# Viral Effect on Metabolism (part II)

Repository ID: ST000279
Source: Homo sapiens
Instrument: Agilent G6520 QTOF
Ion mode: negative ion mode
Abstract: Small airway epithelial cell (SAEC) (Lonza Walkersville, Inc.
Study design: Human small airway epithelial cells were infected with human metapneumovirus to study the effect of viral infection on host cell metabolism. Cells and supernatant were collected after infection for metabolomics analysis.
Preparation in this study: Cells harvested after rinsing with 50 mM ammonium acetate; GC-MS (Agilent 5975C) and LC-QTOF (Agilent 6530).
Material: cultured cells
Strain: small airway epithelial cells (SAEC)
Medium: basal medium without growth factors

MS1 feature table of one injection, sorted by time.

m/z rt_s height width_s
402.995 1656 1.1e3 58
450.304 1656 1.0e3 13
462.281 1656 8.2e2 8
225.077 1657 1.4e3 12
361.194 1657 9.2e2 12
625.389 1657 9.1e2 9
261.057 1658 8.6e2 7
420.253 1658 7.4e2 17
307.009 1659 1.1e3 10
293.179 1659 8.0e2 26
463.292 1660 1.6e3 18
293.891 1660 9.8e2 89
196.906 1660 8.7e2 28
272.882 1660 7.6e2 40
261.127 1662 1.2e3 81
276.053 1662 8.5e2 9
564.343 1663 8.4e2 74
365.233 1664 1.5e3 9
341.029 1664 1.4e3 101
297.154 1664 1.3e3 28
419.257 1664 9.9e2 17
266.151 1664 9.6e2 29
211.066 1664 7.5e2 11
580.963 1664 7.5e2 31
464.291 1664 7.4e2 17
383.123 1665 8.4e2 34
253.217 1666 1.5e3 70
286.051 1666 9.9e2 12
248.052 1666 9.8e2 28
350.109 1666 9.7e2 58
334.144 1667 9.5e2 40
194.983 1667 8.0e2 10
207.200 1668 1.1e3 8
489.290 1668 9.2e2 13
288.910 1669 1.6e3 30
460.308 1669 9.9e2 15
610.346 1669 8.6e2 57
134.973 1669 7.9e2 28
344.999 1671 1.6e3 49
391.244 1671 1.2e3 16
565.317 1671 8.6e2 13
176.928 1672 9.4e2 17
257.927 1672 8.9e2 10
423.094 1672 8.5e2 77
194.059 1672 7.6e2 18
415.270 1672 7.5e2 10
430.976 1673 1.1e3 11
462.282 1673 1.0e3 13
446.275 1673 7.8e2 7
293.175 1674 1.0e3 15
402.992 1674 9.7e2 25
276.050 1674 8.8e2 15
268.156 1675 1.1e3 16
417.270 1675 9.9e2 21
248.048 1676 1.2e3 20
225.077 1677 1.1e3 12
706.993 1678 9.1e2 92
224.166 1678 8.1e2 39
396.862 1678 7.4e2 10
352.038 1679 1.5e3 13
599.374 1679 1.1e3 28
297.028 1679 8.4e2 9
236.174 1680 1.1e3 14
404.236 1680 1.1e3 18
268.152 1680 9.1e2 9
217.101 1680 7.6e2 40
625.394 1680 7.4e2 11
271.078 1681 1.2e3 6
210.967 1681 7.4e2 10
286.102 1682 1.2e3 41
494.972 1682 1.1e3 11
195.035 1682 1.1e3 12
419.254 1682 8.0e2 8
198.955 1683 8.0e2 21
624.405 1683 7.5e2 9
288.910 1684 1.6e3 35
304.170 1684 1.3e3 37
334.141 1685 1.0e3 15
122.034 1686 1.1e3 19
259.920 1686 7.5e2 17
544.960 1687 1.1e3 11
176.928 1687 8.9e2 26
297.029 1687 8.2e2 9
274.879 1688 9.4e2 20
183.008 1688 7.9e2 20
262.075 1689 9.7e2 12
345.089 1689 9.4e2 7
337.896 1689 7.7e2 24
463.294 1690 1.2e3 24
286.099 1690 1.1e3 7
391.247 1690 1.0e3 8
352.089 1690 7.6e2 18
391.240 1691 1.1e3 13
463.286 1691 1.1e3 10
473.281 1691 9.3e2 6
263.040 1692 1.4e3 13
225.079 1692 1.3e3 18
195.039 1692 1.0e3 16
268.157 1692 9.5e2 40
211.063 1693 1.0e3 24
